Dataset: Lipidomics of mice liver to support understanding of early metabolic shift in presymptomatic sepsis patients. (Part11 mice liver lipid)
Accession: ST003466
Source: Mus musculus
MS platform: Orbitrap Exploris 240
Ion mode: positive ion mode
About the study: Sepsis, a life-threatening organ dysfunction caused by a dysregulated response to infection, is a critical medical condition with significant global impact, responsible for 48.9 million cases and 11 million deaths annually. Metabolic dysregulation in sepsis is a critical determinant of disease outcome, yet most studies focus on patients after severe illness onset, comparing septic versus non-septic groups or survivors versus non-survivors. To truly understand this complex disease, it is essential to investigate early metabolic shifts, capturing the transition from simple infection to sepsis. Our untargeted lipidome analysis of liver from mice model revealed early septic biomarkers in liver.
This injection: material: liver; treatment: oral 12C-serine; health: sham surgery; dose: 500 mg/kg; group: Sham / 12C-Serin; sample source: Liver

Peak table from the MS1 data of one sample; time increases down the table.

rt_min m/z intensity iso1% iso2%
13.43 1285.700 2.3e5 - -
13.43 767.148 2.2e5 - -
13.43 1054.982 1.9e5 - -
13.43 872.484 1.6e5 232 -
13.43 1055.784 1.6e5 - -
13.43 820.607 1.5e5 - -
13.44 872.647 2.7e5 86 -
13.44 758.998 2.6e5 - -
13.44 891.996 2.3e5 - -
13.44 1314.721 2.3e5 - -
13.44 911.344 2.2e5 113 -
13.44 767.288 2.1e5 - -
13.44 1328.980 2.0e5 106 -
13.44 901.669 1.8e5 88 -
13.44 426.342 1.5e5 - -
13.46 774.635 3.5e5 50 -
13.46 783.730 3.1e5 - -
13.46 1078.600 3.0e5 - -
13.46 828.648 2.6e5 60 -
13.46 901.839 2.4e5 - -
13.46 882.323 2.2e5 - -
13.46 775.722 1.8e5 - -
13.46 849.273 1.8e5 80 -
13.46 1343.491 1.6e5 - -
13.46 891.829 1.5e5 170 -
13.47 1090.208 3.6e5 - -
13.47 1078.399 3.4e5 - -
13.47 1078.800 2.9e5 - -
13.47 1101.615 2.7e5 - -
13.47 1090.010 2.4e5 - -
13.47 792.166 2.2e5 - -
13.47 1358.252 2.2e5 - -
13.47 1079.001 2.1e5 - -
13.47 1067.392 2.0e5 - -
13.47 1089.808 1.7e5 75 -
13.47 784.017 1.7e5 - -
13.48 786.308 8.6e5 79 62
13.48 967.212 4.4e5 79 63
13.48 628.565 3.7e5 - -
13.48 602.549 2.9e5 - -
13.48 580.567 2.9e5 - -
13.48 792.023 2.6e5 - -
13.48 911.512 2.6e5 - -
13.48 1113.024 2.4e5 - -
13.48 1299.959 2.4e5 - -
13.48 800.456 2.3e5 - -
13.48 1113.425 2.3e5 - -
13.48 361.366 2.1e5 - -
13.48 278.893 2.0e5 - -
13.48 1113.624 2.0e5 - -
13.48 911.847 1.9e5 - -
13.48 940.366 1.9e5 127 -
13.49 1012.267 1.5e6 92 86
13.49 1026.283 8.2e5 101 92
13.49 990.186 7.8e5 93 58
13.49 989.188 6.4e5 - -
13.49 1005.166 5.7e5 100 102
13.49 606.582 4.0e5 49 -
13.49 800.599 3.3e5 - -
13.49 590.551 3.3e5 40 -
13.49 1125.034 2.9e5 - -
13.49 940.534 2.5e5 - -
13.49 930.860 2.4e5 - -
13.49 1113.223 2.3e5 - -
13.49 1101.817 2.2e5 - -
13.49 902.006 2.2e5 - -
13.49 930.692 2.1e5 96 -
13.49 350.892 2.0e5 - -
13.49 848.270 2.0e5 - -
13.49 775.436 1.9e5 - -
13.49 1387.022 1.8e5 - -
13.49 1011.251 1.7e5 - -
13.49 1025.262 1.6e5 - -
13.49 999.291 1.5e5 - -
13.50 569.433 7.7e5 31 -
13.50 1136.440 2.8e5 - -
13.50 850.671 2.6e5 48 -
13.50 1124.834 2.6e5 - -
13.50 1113.826 2.4e5 - -
13.50 817.040 2.3e5 - -
13.50 950.039 2.0e5 135 -
13.50 808.749 2.0e5 - -
13.50 1125.234 1.9e5 - -
13.50 1102.018 1.9e5 - -
13.50 1162.281 1.9e5 91 -
13.50 220.935 1.9e5 - -
13.50 1148.650 1.8e5 - -
13.50 959.713 1.8e5 120 -
13.50 258.098 1.8e5 - -
13.50 920.851 1.7e5 126 -
13.50 825.475 1.7e5 - -
13.50 1119.225 1.7e5 - -
13.50 1401.781 1.7e5 - -
13.50 1137.041 1.6e5 - -
13.50 1372.762 1.6e5 - -
13.51 548.504 1.6e6 37 -
13.51 824.653 8.6e5 57 -
13.51 645.486 3.9e5 - -
13.51 1136.641 2.6e5 - -
13.51 475.415 2.3e5 - -
13.51 792.307 2.2e5 - -
13.51 748.545 1.6e5 - -
13.51 1160.059 1.6e5 - -
13.52 629.512 7.9e5 41 -
13.52 624.556 6.5e5 50 -
13.52 576.535 5.0e5 41 -
13.52 981.334 3.9e5 79 -
13.52 862.287 3.4e5 - -
13.52 817.192 3.4e5 68 51
13.52 1148.251 2.4e5 - -
13.52 979.394 2.4e5 - -
13.52 753.565 2.3e5 - -
13.52 969.732 2.3e5 - -
13.52 1159.658 2.0e5 - -
13.52 610.184 2.0e5 - -
13.52 1147.847 1.7e5 - -
13.52 1000.289 1.6e5 - -
13.53 714.603 1.2e6 53 15
13.53 952.300 9.2e5 73 81
13.53 728.619 6.4e5 45 -
13.53 980.333 3.8e5 - -
13.53 1148.452 2.3e5 - -
13.53 945.201 2.2e5 86 87
13.54 614.551 6.9e5 42 -
13.54 563.443 6.4e5 40 -
13.54 523.451 5.5e5 42 -
13.54 712.586 3.6e5 - -
13.54 713.589 2.7e5 - -
13.54 541.462 2.6e5 - -
13.54 579.416 2.2e5 - -
13.54 600.536 2.2e5 - -
13.54 1183.276 2.2e5 - -
13.54 733.515 2.1e5 - -
13.54 556.442 1.7e5 - -
13.54 1018.089 1.7e5 - -
13.54 558.421 1.5e5 - -
13.55 717.543 3.7e5 51 -
13.55 1058.255 2.0e5 97 -
13.55 1061.253 1.9e5 - -
13.55 965.784 1.6e5 - -
13.57 1023.380 1.5e6 91 57
13.57 1022.380 1.4e6 - -
13.57 994.347 8.9e5 97 82
13.57 1026.284 7.3e5 - -
13.57 1008.352 6.6e5 87 56
13.57 989.243 6.4e5 - -
13.57 655.527 4.6e5 - -
13.57 1006.167 4.5e5 - -
13.57 993.328 2.7e5 - -
13.57 770.648 1.9e5 - -
13.57 682.487 1.7e5 - -
13.58 709.515 1.6e6 30 18
13.58 1137.253 9.0e5 - -
13.58 701.409 4.1e5 - -
13.58 650.572 4.0e5 - -
13.58 1139.251 2.5e5 - -
13.59 688.585 9.4e5 53 -
13.59 693.540 8.9e5 - -
13.59 897.635 8.9e5 67 -
13.59 426.320 6.1e5 35 -
13.59 780.590 5.7e5 65 -
13.59 951.637 5.2e5 - -
13.59 632.597 4.7e5 - -
13.60 903.654 1.4e6 58 -
13.60 893.626 6.0e5 80 -
13.60 965.622 4.7e5 - -
13.60 866.653 3.9e5 - -
13.60 920.644 3.8e5 - -
13.60 964.780 3.7e5 - -
13.60 625.237 3.1e5 - -
13.60 978.761 3.0e5 - -
13.60 685.204 2.9e5 - -
13.60 740.555 2.3e5 - -
13.61 203.086 1.5e6 - -
13.61 1173.339 1.2e6 - -
13.61 1167.257 1.0e6 - -
13.61 1111.292 8.4e5 - -
13.61 836.168 8.2e5 - -
13.61 810.604 7.1e5 - -
13.61 801.657 7.0e5 - -
13.61 823.160 6.1e5 - -
13.61 355.070 5.6e5 - -
13.61 299.061 5.5e5 - -
13.61 359.029 5.2e5 - -
13.61 227.449 5.1e5 - -
13.61 752.562 4.8e5 - -
13.61 971.641 4.3e5 - -
13.61 610.625 4.3e5 - -
13.61 786.601 4.2e5 - -
13.61 338.342 3.9e5 - -
13.61 614.410 2.4e5 - -
13.62 1168.257 1.3e6 113 76
13.62 790.632 1.1e6 51 -
13.62 825.623 1.0e6 50 -
13.62 927.269 9.8e5 - -
13.62 877.639 8.8e5 56 -
13.62 838.629 8.1e5 - -
13.62 800.653 7.3e5 - -
13.62 1114.290 6.3e5 - -
13.62 1194.221 4.4e5 - -
